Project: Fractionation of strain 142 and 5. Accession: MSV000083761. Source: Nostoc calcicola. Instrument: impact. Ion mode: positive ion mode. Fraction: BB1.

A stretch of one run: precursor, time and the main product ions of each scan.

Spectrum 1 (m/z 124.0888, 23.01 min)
107.061|3 / 107.073|6 / 122.098|15 / 124.089|100

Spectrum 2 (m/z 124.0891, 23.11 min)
106.065|5 / 122.098|14 / 124.088|100

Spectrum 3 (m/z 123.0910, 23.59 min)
106.066|5 / 107.074|9 / 123.093|100

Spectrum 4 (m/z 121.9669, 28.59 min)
106.066|90 / 107.072|100 / 120.082|39

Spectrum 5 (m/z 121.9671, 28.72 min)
106.065|90 / 107.073|100 / 108.078|16

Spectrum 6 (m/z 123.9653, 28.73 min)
106.065|9 / 107.073|10 / 121.089|11 / 122.097|100

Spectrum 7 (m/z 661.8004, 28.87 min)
133.087|1 / 158.965|3 / 325.144|1 / 326.878|1 / 644.433|2 / 644.689|2 / 644.938|2 / 645.188|1 /
645.442|1 / 649.033|1 / 649.238|1 / 649.429|1 / 649.614|1 / 659.208|1 / 659.257|1 / 659.451|4 /
659.606|2 / 659.701|5 / 659.760|2 / 659.947|4 / 660.097|1 / 660.200|2 / 660.269|1 / 661.800|100

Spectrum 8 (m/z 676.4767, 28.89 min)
158.965|1 / 658.951|1 / 659.200|2 / 659.452|1 / 659.708|1 / 660.835|1 / 661.033|1 / 661.236|1 /
663.439|1 / 663.642|3 / 663.836|2 / 664.040|1 / 664.241|1 / 664.441|1 / 666.605|1 / 666.762|1 /
666.935|1 / 673.939|1 / 674.104|2 / 674.207|1 / 674.272|3 / 674.448|4 / 674.496|11 / 674.607|2 /
674.706|1 / 674.775|1 / 676.476|100

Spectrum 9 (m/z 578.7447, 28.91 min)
158.964|1 / 226.953|1 / 578.744|100

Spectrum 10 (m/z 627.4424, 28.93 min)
226.952|2 / 325.143|1 / 393.130|1 / 608.416|1 / 608.670|1 / 611.668|1 / 611.918|1 / 614.006|1 /
614.213|1 / 624.973|1 / 625.247|1 / 625.414|7 / 625.618|10 / 625.742|1 / 625.819|12 / 625.931|2 /
627.443|100

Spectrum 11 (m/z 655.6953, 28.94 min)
622.609|1 / 622.815|1 / 623.431|1 / 623.465|1 / 623.971|1 / 636.936|1 / 637.186|1 / 637.433|1 /
640.226|1 / 640.423|4 / 640.624|4 / 640.827|3 / 641.027|1 / 642.424|1 / 643.028|1 / 643.227|2 /
643.427|2 / 643.630|1 / 644.921|1 / 653.992|1 / 654.139|2 / 655.695|100

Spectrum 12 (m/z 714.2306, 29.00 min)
681.217|2 / 681.243|2 / 681.457|3 / 687.056|2 / 687.252|3 / 687.454|4 / 687.656|3 / 690.815|2 /
691.148|2 / 691.485|2 / 695.476|3 / 695.723|7 / 695.973|6 / 696.223|4 / 696.471|2 / 698.664|2 /
698.861|5 / 699.064|6 / 699.265|4 / 699.469|4 / 701.464|7 / 701.664|10 / 701.867|10 / 702.066|7 /
702.268|4 / 702.465|3 / 703.292|2 / 703.456|3 / 703.628|2 / 703.792|2 / 714.233|100

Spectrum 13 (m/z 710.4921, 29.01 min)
677.710|3 / 677.956|2 / 681.452|3 / 681.652|2 / 684.055|2 / 684.255|3 / 684.454|2 / 688.620|2 /
688.782|2 / 691.968|11 / 692.220|16 / 692.470|13 / 692.722|9 / 692.972|4 / 695.472|5 / 695.723|6 /
695.861|6 / 695.975|4 / 696.059|12 / 696.258|12 / 696.462|8 / 696.663|4 / 696.860|2 / 698.289|3 /
698.456|4 / 698.630|3 / 698.659|4 / 698.789|2 / 698.862|7 / 699.063|6 / 699.264|3 / 699.465|2 /
708.281|2 / 708.470|3 / 710.495|100

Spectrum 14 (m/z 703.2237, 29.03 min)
226.953|6 / 362.929|3 / 670.205|3 / 675.647|3 / 678.248|3 / 678.449|4 / 678.648|3 / 681.279|3 /
681.450|3 / 684.718|5 / 684.967|4 / 685.217|3 / 687.455|5 / 687.656|6 / 687.855|3 / 688.465|4 /
688.715|4 / 688.969|3 / 689.857|6 / 690.056|9 / 690.259|9 / 690.459|7 / 690.659|4 / 690.952|3 /
691.118|3 / 691.284|3 / 691.455|3 / 692.861|4 / 693.061|4 / 693.264|3 / 701.466|15 / 701.665|32 /
703.226|100

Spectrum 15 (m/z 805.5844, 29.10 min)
117.092|1 / 133.087|1 / 759.196|1 / 772.518|3 / 772.772|4 / 773.022|4 / 773.270|2 / 773.521|1 /
777.910|2 / 778.112|1 / 778.309|1 / 787.030|3 / 787.281|4 / 787.528|6 / 787.776|6 / 788.026|4 /
788.278|2 / 790.528|2 / 790.787|3 / 791.032|2 / 791.280|2 / 791.528|1 / 792.318|1 / 792.524|2 /
792.722|3 / 792.923|2 / 793.122|1 / 795.533|1 / 802.889|1 / 803.222|6 / 803.558|11 / 803.895|11 /
805.588|100

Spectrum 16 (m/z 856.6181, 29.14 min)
117.093|1 / 226.953|2 / 242.927|1 / 378.904|1 / 430.919|1 / 446.890|1 / 621.421|1 / 679.457|1 /
788.211|2 / 795.542|1 / 798.777|1 / 802.889|2 / 805.553|1 / 805.788|1 / 806.044|1 / 806.289|1 /
806.534|1 / 809.287|1 / 813.057|2 / 813.286|1 / 813.542|1 / 816.796|2 / 820.814|1 / 824.052|1 /
832.252|1 / 832.581|1 / 836.919|1 / 837.242|1 / 838.056|1 / 838.312|1 / 838.575|2 / 838.808|2 /
839.055|3 / 839.308|1 / 842.547|2 / 856.621|100

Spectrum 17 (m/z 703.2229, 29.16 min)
117.091|4 / 133.087|6 / 144.078|3 / 166.091|6 / 177.114|8 / 188.106|4 / 226.951|3 / 409.268|2 /
621.421|4 / 679.462|4 / 684.711|3 / 684.967|3 / 687.456|4 / 687.656|4 / 688.712|3 / 689.859|3 /
690.058|6 / 690.257|6 / 690.452|6 / 690.653|3 / 691.452|3 / 701.149|3 / 701.465|14 / 701.664|30 /
703.225|100

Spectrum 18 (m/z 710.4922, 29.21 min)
117.092|5 / 133.087|7 / 144.077|4 / 166.091|4 / 175.135|2 / 177.113|6 / 188.104|3 / 210.117|2 /
563.378|2 / 621.421|2 / 679.462|4 / 691.969|4 / 692.218|5 / 692.468|5 / 692.719|3 / 692.968|3 /
695.469|2 / 695.724|3 / 695.854|2 / 695.975|2 / 696.059|4 / 696.258|5 / 696.461|5 / 696.662|2 /
698.660|2 / 698.860|2 / 708.271|3 / 708.466|5 / 708.664|3 / 708.964|2 / 710.495|100

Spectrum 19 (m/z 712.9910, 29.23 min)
117.092|20 / 133.087|27 / 144.078|16 / 166.091|25 / 177.113|31 / 188.104|21 / 210.117|14 / 232.132|12 /
467.312|11 / 621.422|13 / 679.465|17 / 695.470|11 / 695.724|20 / 695.971|14 / 696.218|18 / 698.866|13 /
699.059|12 / 699.258|15 / 699.461|12 / 701.463|12 / 701.662|19 / 710.497|35 / 710.671|20 / 710.836|100 /
710.974|35 / 711.068|43 / 711.167|88 / 711.223|30 / 711.270|37

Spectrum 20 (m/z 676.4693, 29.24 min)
111.117|2 / 117.091|4 / 124.081|2 / 133.087|5 / 144.077|3 / 166.092|3 / 177.113|7 / 188.104|3 /
210.119|2 / 563.372|2 / 621.422|3 / 659.196|2 / 659.695|2 / 663.438|2 / 663.639|3 / 663.837|3 /
664.042|2 / 674.273|3 / 674.447|4 / 674.496|11 / 674.704|3 / 676.475|100

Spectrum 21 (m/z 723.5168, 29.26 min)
111.119|22 / 117.092|60 / 133.087|69 / 144.079|37 / 166.092|35 / 177.113|61 / 188.105|40 / 210.118|27 /
221.139|18 / 505.337|17 / 563.377|22 / 621.420|35 / 679.467|29 / 706.481|19 / 706.733|24 / 706.977|34 /
707.226|28 / 707.474|28 / 710.471|36 / 710.665|33 / 710.868|25 / 711.068|18 / 721.486|54 / 721.734|83 /
721.879|33 / 721.985|100

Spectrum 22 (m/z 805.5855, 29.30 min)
117.092|2 / 133.087|3 / 144.079|1 / 166.090|2 / 175.135|1 / 177.114|3 / 188.104|2 / 210.119|1 /
221.138|1 / 232.131|1 / 621.423|1 / 679.462|1 / 737.506|1 / 772.508|1 / 773.017|1 / 773.270|1 /
787.028|1 / 787.279|1 / 787.528|3 / 787.772|2 / 788.017|2 / 788.269|1 / 788.519|1 / 790.525|1 /
791.028|1 / 795.539|1 / 803.224|4 / 803.559|10 / 803.893|10 / 805.587|100

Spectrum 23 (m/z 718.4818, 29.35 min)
111.118|12 / 117.092|44 / 124.082|12 / 133.087|54 / 144.078|28 / 166.091|31 / 175.134|21 / 177.113|54 /
188.104|25 / 210.118|18 / 221.138|15 / 232.130|13 / 233.176|11 / 563.378|10 / 621.419|13 / 679.468|17 /
703.229|23 / 703.473|12 / 703.726|13 / 705.066|11 / 716.270|12 / 716.476|41 / 716.673|42 / 716.870|43 /
718.478|100

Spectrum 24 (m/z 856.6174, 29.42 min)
97.100|1 / 111.117|1 / 117.091|7 / 133.087|4 / 144.077|1 / 155.100|1 / 166.091|2 / 175.134|2 /
177.114|5 / 188.104|3 / 199.127|1 / 210.117|3 / 221.139|2 / 232.128|2 / 233.176|1 / 254.145|1 /
265.167|1 / 447.293|1 / 563.374|1 / 621.420|1 / 679.461|1 / 737.505|1 / 795.550|2 / 838.580|1 /
838.810|1 / 839.059|1 / 839.294|1 / 842.313|1 / 842.553|1 / 853.584|1 / 854.572|2 / 854.812|1 /
856.621|100
